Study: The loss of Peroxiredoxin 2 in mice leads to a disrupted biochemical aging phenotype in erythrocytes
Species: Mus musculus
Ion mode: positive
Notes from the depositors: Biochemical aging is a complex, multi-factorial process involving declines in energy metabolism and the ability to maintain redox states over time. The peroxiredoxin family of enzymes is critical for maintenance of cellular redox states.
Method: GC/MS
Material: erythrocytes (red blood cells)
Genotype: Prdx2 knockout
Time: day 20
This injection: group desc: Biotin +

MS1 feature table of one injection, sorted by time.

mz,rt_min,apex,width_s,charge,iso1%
117.2,8.08,7.3e4,2,-,-
91.1,8.08,7.1e4,1,-,-
269.3,8.08,6.8e4,3,-,-
298.2,8.08,9.3e4,1,-,-
78.1,8.08,9.3e4,1,-,-
76.0,8.08,8.4e4,2,-,-
145.3,8.08,7.3e4,2,-,-
66.2,8.08,6.4e4,1,-,-
55.1,8.09,7.4e4,3,-,-
76.7,8.09,1.5e5,2,-,-
281.2,8.09,9.0e4,2,-,-
209.1,8.10,9.8e4,6,-,-
192.3,8.10,8.3e4,1,-,-
133.1,8.12,9.6e4,2,-,-
218.2,8.12,9.4e4,1,1,24
100.2,8.12,7.7e4,1,-,-
69.0,8.15,9.8e4,6,-,-
133.1,8.15,9.3e4,3,-,-
72.0,8.15,1.4e5,3,-,-
154.1,8.15,1.3e5,2,-,-
58.1,8.15,1.0e5,1,-,-
121.1,8.15,8.5e4,2,-,-
96.1,8.15,8.1e4,2,-,-
71.2,8.15,7.4e4,2,-,-
59.1,8.16,1.3e5,1,-,-
66.1,8.16,8.1e4,2,-,-
206.7,8.17,2.3e5,1,-,-
230.2,8.17,3.2e5,2,-,-
140.2,8.17,1.1e5,1,-,-
231.2,8.17,9.8e4,2,-,-
208.1,8.18,1.5e5,5,-,-
299.1,8.19,9.1e4,1,-,-
98.2,8.19,7.7e4,1,-,-
76.0,8.20,6.8e4,4,-,-
146.2,8.20,7.9e4,2,-,-
209.0,8.21,6.9e4,4,-,-
206.3,8.22,6.6e4,2,-,-
315.2,8.22,8.5e4,2,-,-
314.1,8.22,2.1e5,1,-,-
314.6,8.22,8.2e4,1,-,-
100.0,8.23,6.7e4,1,-,-
447.2,8.24,1.0e5,1,-,-
76.8,8.25,9.8e4,2,-,-
146.4,8.27,9.4e4,1,-,-
282.1,8.27,6.9e4,2,-,-
74.7,8.28,1.1e5,3,-,-
221.4,8.29,1.3e5,2,-,-
221.0,8.30,1.2e5,2,-,-
341.1,8.30,6.5e4,1,-,-
263.3,8.30,2.1e5,1,1,22
209.1,8.31,8.1e4,6,-,-
72.2,8.34,1.1e5,4,-,-
191.2,8.35,7.8e4,2,-,-
147.3,8.36,2.3e5,2,-,-
146.4,8.36,1.3e5,2,-,-
73.3,8.36,2.0e5,1,-,-
191.1,8.37,8.1e4,2,-,-
149.1,8.37,6.7e4,1,-,-
96.0,8.38,6.8e4,7,-,-
115.4,8.39,2.0e5,1,1,17
114.8,8.39,1.9e5,2,-,-
100.1,8.39,9.4e4,2,-,-
171.3,8.39,8.3e4,1,-,-
72.3,8.39,1.1e5,4,-,-
329.2,8.39,7.2e4,3,-,-
206.3,8.40,8.3e4,3,-,-
209.2,8.41,1.1e5,2,-,-
74.1,8.42,7.2e4,6,-,-
193.1,8.45,6.4e4,2,-,-
260.3,8.48,1.1e5,1,-,-
74.3,8.49,1.0e5,2,-,-
55.1,8.49,7.1e4,1,-,-
209.2,8.49,9.8e4,4,-,-
146.4,8.52,1.1e5,2,-,-
206.7,8.55,1.9e5,3,-,-
146.3,8.57,9.9e4,1,-,-
206.3,8.58,1.2e5,2,-,-
68.8,8.59,7.0e4,3,-,-
86.1,8.59,7.7e4,1,-,-
146.3,8.62,7.4e4,1,-,-
133.1,8.63,7.4e4,4,-,-
191.1,8.63,7.8e4,1,-,-
193.2,8.66,7.3e4,3,-,-
369.1,8.67,1.7e5,1,1,40
211.3,8.67,1.3e5,2,-,-
72.2,8.68,1.2e5,4,-,-
299.3,8.68,1.0e5,1,-,-
133.2,8.68,1.0e5,3,-,-
74.2,8.69,1.1e5,4,-,-
205.8,8.69,9.4e4,2,-,-
76.2,8.69,7.5e4,4,-,-
212.2,8.70,2.5e5,1,-,-
213.1,8.70,1.3e5,1,-,-
124.3,8.70,6.4e4,2,-,-
211.1,8.70,1.9e5,4,-,-
283.2,8.71,6.6e4,2,-,-
96.1,8.73,8.5e4,1,-,-
76.2,8.73,7.7e4,1,-,-
206.2,8.75,7.3e4,2,-,-
299.1,8.75,6.4e4,2,-,-
74.8,8.75,1.3e5,1,-,-
69.1,8.75,7.2e4,13,-,-
75.5,8.75,7.8e4,2,-,-
355.2,8.76,1.6e5,1,1,25
267.2,8.76,1.5e5,1,-,-
221.1,8.76,1.1e5,1,-,-
146.1,8.76,8.3e4,2,-,-
222.1,8.76,6.7e4,1,-,-
266.8,8.77,9.4e4,1,-,-
282.2,8.77,6.9e4,2,-,-
190.8,8.79,6.5e4,2,-,-
143.2,8.80,1.1e5,1,-,-
70.1,8.80,1.9e5,1,-,-
102.1,8.80,8.4e4,1,-,-
144.2,8.80,8.2e4,1,-,-
204.2,8.80,7.0e4,1,-,-
191.2,8.81,9.2e4,5,-,-
245.2,8.83,1.5e5,1,-,-
156.0,8.83,9.1e4,1,-,-
133.1,8.83,8.6e4,3,-,-
128.1,8.83,3.2e5,1,-,-
230.1,8.83,1.0e5,1,-,-
218.3,8.83,8.6e4,1,-,-
84.1,8.83,7.9e4,2,-,-
129.2,8.83,7.5e4,1,-,-
72.2,8.83,1.5e5,2,-,-
100.1,8.83,1.2e5,2,-,-
221.0,8.83,1.0e5,2,-,-
281.1,8.84,1.6e5,3,1,28
221.3,8.84,1.2e5,2,1,24
355.0,8.84,9.2e4,1,-,-
71.7,8.84,8.8e4,2,-,-
359.2,8.84,7.4e4,1,-,-
267.1,8.84,1.1e5,2,-,-
282.2,8.84,7.4e4,2,-,-
146.5,8.85,1.4e5,4,-,-
86.1,8.85,7.4e4,2,-,-
189.0,8.85,6.9e4,2,-,-
72.7,8.86,1.9e5,1,-,-
188.2,8.88,1.5e5,1,-,-
96.1,8.89,6.6e4,2,-,-
206.7,8.90,2.3e5,3,-,-
71.5,8.90,7.5e4,1,-,-
86.2,8.90,6.6e4,1,-,-
356.1,8.91,1.9e5,1,-,-
267.2,8.91,1.2e5,1,-,-
133.0,8.91,9.7e4,2,-,-
400.5,8.91,8.5e4,2,-,-
403.0,8.91,8.0e4,1,-,-
327.2,8.91,7.9e4,1,-,-
401.1,8.92,2.5e5,1,1,33
206.1,8.92,1.0e5,3,-,-
266.9,8.92,1.0e5,2,-,-
357.1,8.92,9.5e4,1,1,38
149.0,8.92,7.5e4,2,-,-
191.1,8.92,7.3e4,3,-,-
299.1,8.93,6.6e4,1,-,-
72.0,8.95,8.8e4,2,-,-
77.1,8.96,1.2e5,7,-,-
191.0,9.01,1.4e5,1,-,-
74.5,9.02,8.3e4,3,-,-
76.2,9.03,6.9e4,7,-,-
206.5,9.04,1.4e5,2,-,-
96.2,9.05,7.7e4,2,-,-
69.2,9.06,7.9e4,1,-,-
75.0,9.07,2.2e5,3,-,-
146.6,9.07,2.1e5,2,-,-
257.4,9.08,1.0e5,1,-,-
72.2,9.08,8.3e4,2,-,-
117.0,9.08,1.3e5,1,-,-
68.9,9.09,8.4e4,2,-,-
450.8,9.09,2.3e5,1,-,-
452.2,9.09,1.9e5,1,1,42
299.0,9.09,1.4e5,1,-,-
190.8,9.09,9.9e4,3,-,-
193.0,9.09,8.1e4,1,-,-
209.1,9.13,8.3e4,3,-,-
148.1,9.13,7.5e4,7,-,-
96.1,9.13,8.2e4,2,-,-
86.2,9.15,7.9e4,2,-,-
205.8,9.15,6.5e4,1,-,-
116.2,9.17,1.1e5,2,-,-
193.1,9.17,8.0e4,1,-,-
206.6,9.21,1.8e5,2,-,-
341.2,9.22,2.2e5,2,-,-
521.0,9.22,8.2e4,1,1,25
228.0,9.22,7.2e4,1,-,-
148.1,9.24,8.7e4,3,-,-
76.7,9.25,6.8e4,3,-,-
86.1,9.29,6.5e4,2,-,-
69.0,9.29,8.0e4,2,-,-
117.1,9.29,7.8e4,2,-,-
104.1,9.30,2.0e5,1,-,-
71.0,9.30,1.4e5,1,-,-
115.3,9.30,8.6e4,2,-,-
119.4,9.30,8.3e4,2,-,-
84.2,9.30,6.6e4,1,-,-
76.9,9.30,2.8e5,1,-,-
105.0,9.30,2.6e5,1,-,-
90.3,9.30,2.3e5,1,-,-
133.1,9.30,2.1e5,2,-,-
57.1,9.30,1.8e5,2,-,-
55.1,9.30,1.7e5,1,-,-
78.0,9.30,1.4e5,2,-,-
115.1,9.30,1.4e5,1,-,-
65.0,9.30,1.2e5,2,-,-
119.1,9.30,1.2e5,2,-,-
56.0,9.30,1.1e5,1,-,-
70.1,9.30,8.6e4,1,-,-
85.0,9.30,8.4e4,1,-,-
217.2,9.30,8.2e4,2,-,-
103.1,9.30,6.9e4,2,-,-
79.0,9.30,6.5e4,2,-,-
89.6,9.30,1.2e5,2,-,-
209.1,9.34,7.7e4,1,-,-
280.4,9.35,7.1e4,2,-,-
276.3,9.35,2.9e5,1,-,-
189.0,9.35,1.6e5,1,-,-
275.1,9.35,1.5e5,1,-,-
146.2,9.35,1.2e5,2,-,-
56.2,9.35,9.0e4,1,-,-
130.4,9.35,6.5e4,1,-,-
165.1,9.35,3.2e5,1,1,13
222.2,9.35,2.0e5,1,-,-
205.2,9.35,1.9e5,1,-,-
291.3,9.35,1.6e5,1,-,-
203.2,9.35,1.6e5,1,-,-
105.1,9.35,1.5e5,1,-,-
115.1,9.35,1.3e5,1,-,-
219.3,9.35,1.2e5,1,-,-
91.1,9.35,1.2e5,1,-,-
149.1,9.35,1.2e5,1,1,17
206.2,9.35,1.2e5,2,-,-
161.1,9.35,1.2e5,2,-,-
128.1,9.35,1.1e5,1,-,-
76.1,9.35,1.1e5,1,-,-
281.2,9.35,1.1e5,5,-,-
119.1,9.35,1.0e5,1,-,-
129.1,9.35,9.9e4,1,-,-
133.1,9.35,8.9e4,1,-,-
289.9,9.35,8.8e4,1,-,-
262.2,9.35,8.3e4,1,-,-
202.4,9.35,7.6e4,1,-,-
179.2,9.35,6.9e4,1,-,-
176.3,9.35,6.7e4,2,-,-
141.2,9.35,6.6e4,1,-,-
187.2,9.35,6.5e4,1,-,-
71.9,9.36,2.4e5,1,-,-
189.2,9.36,2.2e5,1,1,18
261.3,9.36,1.7e5,1,-,-
220.5,9.36,1.5e5,1,-,-
55.2,9.36,1.0e5,2,-,-
188.2,9.36,8.8e4,1,-,-
274.6,9.36,8.5e4,1,-,-
131.2,9.36,8.3e4,2,-,-
143.2,9.36,7.6e4,1,-,-
117.1,9.36,6.5e4,1,-,-
191.2,9.36,9.2e4,3,-,-
131.1,9.37,7.4e4,3,-,-
148.2,9.37,9.2e4,3,-,-
72.3,9.41,1.1e5,2,-,-
160.1,9.42,1.3e5,1,1,20
86.3,9.43,9.9e4,2,-,-
85.9,9.43,9.8e4,2,-,-
221.2,9.43,6.7e4,1,-,-
96.1,9.45,7.6e4,2,-,-
148.1,9.46,1.1e5,1,-,-
117.1,9.46,7.3e4,1,-,-
260.3,9.47,2.2e5,1,-,-
128.1,9.47,1.5e5,1,-,-
74.2,9.47,8.5e4,2,-,-
261.2,9.47,7.9e4,1,-,-
217.2,9.47,1.1e5,1,-,-
55.1,9.47,1.0e5,1,-,-
206.6,9.50,2.4e5,4,-,-
86.2,9.50,1.8e5,1,-,-
209.2,9.52,6.9e4,2,-,-
320.3,9.56,7.0e4,2,1,36
71.2,9.56,7.5e4,1,-,-
115.2,9.56,7.1e4,1,-,-
125.9,9.57,3.1e5,2,-,-
211.3,9.57,2.4e5,1,-,-
146.2,9.57,2.3e5,1,-,-
202.3,9.57,2.3e5,1,-,-
318.3,9.57,2.3e5,1,-,-
319.2,9.57,1.5e5,2,-,-
304.2,9.57,1.2e5,1,-,-
316.5,9.57,1.2e5,1,-,-
117.0,9.57,1.2e5,1,-,-
329.3,9.57,1.2e5,1,-,-
225.1,9.57,1.2e5,1,-,-
132.1,9.57,1.1e5,1,-,-
129.1,9.57,1.1e5,1,-,-
230.2,9.57,1.0e5,1,1,26
345.2,9.57,9.8e4,1,1,30
344.2,9.57,9.7e4,1,-,-
189.1,9.57,8.9e4,2,-,-
190.2,9.57,8.3e4,2,-,-
223.9,9.57,7.3e4,2,-,-
144.3,9.57,7.1e4,1,-,-
154.3,9.57,7.0e4,3,-,-
66.3,9.57,6.6e4,1,-,-
155.1,9.57,2.7e5,1,-,-
188.2,9.57,2.1e5,1,-,-
139.2,9.57,2.0e5,1,-,-
127.3,9.57,1.9e5,1,-,-
218.2,9.57,1.9e5,1,-,-
133.1,9.57,1.8e5,1,-,-
131.1,9.57,1.6e5,1,-,-
100.1,9.57,1.4e5,1,-,-
301.2,9.57,1.4e5,1,1,33
113.1,9.57,1.4e5,1,-,-
126.3,9.57,1.3e5,2,-,-
217.2,9.57,1.3e5,1,-,-
130.2,9.57,1.2e5,1,-,-
59.1,9.57,1.1e5,1,-,-
157.2,9.57,1.1e5,1,-,-
145.3,9.57,8.4e4,2,-,-
214.1,9.57,7.8e4,1,-,-
187.4,9.57,7.3e4,1,-,-
112.1,9.57,7.1e4,1,-,-
101.1,9.57,7.3e4,1,-,-
148.1,9.61,8.2e4,2,-,-
281.1,9.63,1.2e5,1,1,30
191.1,9.64,6.6e4,2,-,-
226.9,9.72,1.3e5,2,-,-
269.1,9.72,2.2e5,1,-,-
257.3,9.72,1.5e5,1,-,-
268.4,9.72,1.4e5,1,-,-
267.6,9.72,1.3e5,1,-,-
86.2,9.72,1.3e5,2,-,-
142.4,9.72,1.2e5,2,-,-
149.2,9.72,1.0e5,1,-,-
266.9,9.72,8.7e4,2,-,-
215.1,9.72,8.4e4,2,-,-
287.1,9.72,6.5e4,1,1,21
95.1,9.72,3.2e5,1,-,-
98.1,9.72,3.2e5,1,-,-
144.2,9.72,3.1e5,2,-,-
59.1,9.72,3.0e5,1,-,-
70.1,9.72,3.0e5,1,-,-
81.1,9.72,3.0e5,1,-,-
243.2,9.72,2.9e5,1,-,-
84.1,9.72,2.8e5,1,-,-
185.2,9.72,2.6e5,1,-,-
158.9,9.72,2.6e5,2,1,21
89.0,9.72,2.6e5,1,-,-
58.1,9.72,2.3e5,1,-,-
105.0,9.72,2.2e5,2,1,14
187.2,9.72,2.2e5,1,1,21
54.1,9.72,1.8e5,1,-,-
85.1,9.72,1.8e5,1,-,-
171.2,9.72,1.5e5,1,-,-
99.1,9.72,1.5e5,1,-,-
228.2,9.72,1.4e5,1,-,-
114.3,9.72,1.4e5,1,-,-
79.1,9.72,1.2e5,1,-,-
286.3,9.72,1.2e5,1,-,-
241.2,9.72,1.1e5,1,-,-
53.2,9.72,1.1e5,2,-,-
82.2,9.72,1.1e5,2,-,-
60.0,9.72,1.1e5,2,-,-
229.2,9.72,1.0e5,2,-,-
199.2,9.72,9.7e4,1,-,-
94.3,9.72,9.2e4,1,-,-
112.1,9.72,9.2e4,1,-,-
202.2,9.72,9.2e4,1,-,-
101.2,9.72,8.9e4,1,-,-
251.2,9.72,8.8e4,2,-,-
244.2,9.72,8.7e4,1,-,-
93.2,9.72,8.0e4,2,-,-
173.1,9.72,7.7e4,1,-,-
213.3,9.72,7.2e4,1,-,-
125.3,9.72,7.0e4,2,-,-
87.2,9.72,6.8e4,2,-,-
80.1,9.72,6.7e4,1,-,-
110.3,9.72,6.7e4,2,-,-
135.1,9.72,6.6e4,2,-,-
88.0,9.72,6.6e4,2,-,-
100.3,9.72,6.5e4,2,-,-
68.1,9.73,1.8e5,1,-,-
159.4,9.73,1.5e5,2,-,-
157.1,9.73,1.3e5,2,-,-
105.2,9.73,1.2e5,2,-,-
96.1,9.73,1.1e5,2,-,-
109.1,9.73,8.3e4,2,-,-
242.3,9.73,7.0e4,2,-,-
186.3,9.73,6.4e4,2,-,-
341.0,9.74,8.1e4,2,1,38
316.3,9.74,7.9e4,1,-,-
315.1,9.75,1.1e5,1,-,-
103.1,9.75,8.6e4,1,1,15
211.1,9.75,8.5e4,1,1,24
193.2,9.75,6.8e4,1,-,-
206.5,9.80,1.4e5,2,-,-
148.8,9.80,6.5e4,2,-,-
69.1,9.80,6.5e4,3,-,-
221.2,9.81,1.1e5,2,-,-
341.2,9.81,1.1e5,3,1,35
429.1,9.81,8.8e4,1,-,-
